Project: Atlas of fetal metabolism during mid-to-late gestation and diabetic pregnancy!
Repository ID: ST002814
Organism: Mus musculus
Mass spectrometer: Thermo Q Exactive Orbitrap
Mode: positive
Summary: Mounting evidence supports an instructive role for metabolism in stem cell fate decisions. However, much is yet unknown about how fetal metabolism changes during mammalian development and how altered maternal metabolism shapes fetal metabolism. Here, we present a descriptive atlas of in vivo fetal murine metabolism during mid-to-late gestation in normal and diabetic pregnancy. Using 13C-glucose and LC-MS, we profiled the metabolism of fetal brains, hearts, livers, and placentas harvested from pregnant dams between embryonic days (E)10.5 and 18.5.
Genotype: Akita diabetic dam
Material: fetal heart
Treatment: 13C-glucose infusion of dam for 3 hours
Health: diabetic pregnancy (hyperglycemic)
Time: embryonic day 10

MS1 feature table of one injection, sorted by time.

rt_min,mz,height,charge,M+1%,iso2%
14.50,212.138,1.2e4,-,-,-
14.50,233.968,1.0e4,-,-,-
14.56,158.922,9.9e3,-,-,-
14.56,195.975,8.6e3,-,-,-
14.56,304.938,8.2e3,-,-,-
14.56,247.983,6.4e3,-,-,-
14.56,275.979,4.7e3,-,-,-
14.62,198.002,2.5e4,-,-,-
14.62,274.058,1.4e4,-,-,-
14.62,294.026,9.8e3,-,-,-
14.62,257.968,6.1e3,-,-,-
14.62,223.987,5.7e3,-,-,-
14.62,437.926,5.3e3,-,-,-
14.62,225.021,4.8e3,-,-,-
14.62,325.961,4.3e3,-,-,-
14.68,351.938,2.0e4,-,-,-
14.68,434.893,1.9e4,-,-,-
14.68,375.939,1.5e4,-,-,-
14.68,378.901,1.2e4,1,42,-
14.68,439.849,6.5e3,-,-,-
14.68,454.871,6.0e3,-,-,-
14.68,497.889,6.0e3,-,-,-
14.74,197.018,4.0e4,-,-,-
14.74,209.070,2.0e4,-,-,-
14.74,223.955,1.6e4,-,-,-
14.74,417.866,9.1e3,-,-,-
14.74,277.958,7.1e3,-,-,-
14.79,158.166,1.2e5,1,9,-
14.79,193.095,3.1e4,-,-,-
14.79,216.049,1.0e4,-,-,-
14.79,300.923,7.9e3,-,-,-
14.79,136.947,7.4e3,-,-,-
14.79,124.004,6.6e3,-,-,-
14.79,123.008,6.4e3,-,-,-
14.79,316.992,5.8e3,-,-,-
14.86,116.083,6.0e4,-,-,-
14.86,174.001,1.2e4,-,-,-
14.86,452.882,6.9e3,-,-,-
14.86,340.030,5.3e3,-,-,-
14.91,96.958,1.7e4,-,-,-
